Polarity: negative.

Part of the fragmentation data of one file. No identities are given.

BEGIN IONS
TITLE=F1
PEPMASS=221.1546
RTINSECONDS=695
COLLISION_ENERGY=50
221.1545 100
48.3201 2
104.4793 2
147.3026 2
END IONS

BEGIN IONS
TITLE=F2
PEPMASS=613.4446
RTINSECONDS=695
295.2278 100
296.2314 20
363.2152 9
END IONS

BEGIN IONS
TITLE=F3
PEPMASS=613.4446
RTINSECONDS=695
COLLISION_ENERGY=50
613.4455 100
295.2266 90
317.2110 62
295.2358 17
195.1401 16
171.1069 15
296.2327 12
277.2172 11
278.2232 10
296.2270 10
247.1296 9
296.2213 9
319.2108 8
END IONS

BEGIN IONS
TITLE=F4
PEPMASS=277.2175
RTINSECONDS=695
221.1546 100
END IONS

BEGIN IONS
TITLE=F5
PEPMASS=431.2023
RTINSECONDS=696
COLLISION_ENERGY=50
363.2134 100
295.2296 41
317.2096 31
364.2185 23
44.9979 13
112.9855 11
295.2224 8
296.2280 6
365.2230 5
END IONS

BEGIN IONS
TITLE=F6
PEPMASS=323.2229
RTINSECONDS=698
323.2234 100
319.2282 7
END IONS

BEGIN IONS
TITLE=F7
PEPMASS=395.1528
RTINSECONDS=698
277.2188 100
344.2809 68
345.2832 19
278.2261 16
278.2188 13
END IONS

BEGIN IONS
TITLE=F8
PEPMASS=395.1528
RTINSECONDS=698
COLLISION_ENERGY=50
395.1527 100
315.1959 44
316.1992 19
227.1080 3
283.1676 3
255.1647 2
317.1957 2
201.0940 2
283.1907 2
END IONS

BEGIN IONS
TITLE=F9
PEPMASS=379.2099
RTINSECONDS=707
315.1966 100
316.2002 24
END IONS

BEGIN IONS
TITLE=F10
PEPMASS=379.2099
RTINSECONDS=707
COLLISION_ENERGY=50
293.2130 100
315.1936 75
299.1991 66
291.1220 49
299.2061 27
233.1151 18
316.2001 11
294.2141 10
316.1903 9
167.0350 9
259.1317 7
229.1196 6
275.1993 6
250.1185 5
245.1118 5
292.1230 5
219.1002 5
297.1855 5
125.9922 5
300.2011 5
333.2028 5
311.2212 5
END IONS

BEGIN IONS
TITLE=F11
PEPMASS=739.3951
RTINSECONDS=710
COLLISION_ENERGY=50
358.2016 100
739.3943 64
359.2075 15
328.1921 9
END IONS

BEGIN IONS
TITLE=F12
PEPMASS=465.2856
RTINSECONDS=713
465.2852 100
END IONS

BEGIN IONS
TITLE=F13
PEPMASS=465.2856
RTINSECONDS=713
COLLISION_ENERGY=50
44.9981 100
465.2859 13
END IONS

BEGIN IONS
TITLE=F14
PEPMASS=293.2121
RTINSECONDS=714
293.2119 100
END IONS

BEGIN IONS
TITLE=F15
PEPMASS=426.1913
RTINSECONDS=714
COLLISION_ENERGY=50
358.2016 100
359.2057 24
328.1917 14
END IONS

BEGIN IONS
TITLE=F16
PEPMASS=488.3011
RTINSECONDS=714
488.3018 100
487.2951 4
END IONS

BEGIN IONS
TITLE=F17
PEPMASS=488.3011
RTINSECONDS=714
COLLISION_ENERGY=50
488.3018 100
470.2921 40
471.2898 5
END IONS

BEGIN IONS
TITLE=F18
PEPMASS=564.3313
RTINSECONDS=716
293.2117 100
297.2435 23
294.2161 20
361.1992 6
298.2469 6
295.2267 6
465.2872 5
315.1945 5
END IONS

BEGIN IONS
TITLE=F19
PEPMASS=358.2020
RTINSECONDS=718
358.2026 100
END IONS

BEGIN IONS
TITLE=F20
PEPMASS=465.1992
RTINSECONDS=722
358.2028 100
359.2061 25
426.1896 10
360.2084 4
END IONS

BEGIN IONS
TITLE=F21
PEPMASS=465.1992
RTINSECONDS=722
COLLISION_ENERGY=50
350.1738 100
380.1842 59
351.1783 30
358.2028 29
368.1836 25
381.1888 17
327.1851 12
398.1968 9
269.2467 8
369.1913 7
312.1571 4
END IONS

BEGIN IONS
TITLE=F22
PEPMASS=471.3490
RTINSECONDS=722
471.3480 100
END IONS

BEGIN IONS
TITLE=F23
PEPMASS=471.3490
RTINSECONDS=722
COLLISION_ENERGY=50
471.3471 100
471.3004 2
471.7078 2
END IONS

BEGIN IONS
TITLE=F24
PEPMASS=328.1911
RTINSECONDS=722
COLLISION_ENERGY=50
328.1916 100
328.2024 24
END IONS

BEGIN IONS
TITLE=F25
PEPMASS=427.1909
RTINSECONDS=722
358.2029 100
359.2054 21
END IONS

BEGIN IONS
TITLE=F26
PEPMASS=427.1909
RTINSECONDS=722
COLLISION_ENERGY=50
358.2026 100
359.2053 30
328.1936 9
360.2097 7
END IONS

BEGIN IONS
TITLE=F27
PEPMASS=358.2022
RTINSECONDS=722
358.2029 100
328.1908 1
END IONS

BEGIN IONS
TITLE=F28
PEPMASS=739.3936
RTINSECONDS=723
358.2029 100
359.2054 22
299.2013 10
293.2117 9
426.1902 9
739.3939 7
END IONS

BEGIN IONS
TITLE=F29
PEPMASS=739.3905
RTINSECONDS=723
358.2029 100
359.2054 21
426.1902 9
739.3939 6
END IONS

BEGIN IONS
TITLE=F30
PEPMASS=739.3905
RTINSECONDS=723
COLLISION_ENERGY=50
358.2021 100
739.3951 73
359.2060 20
328.1923 19
329.1945 5
END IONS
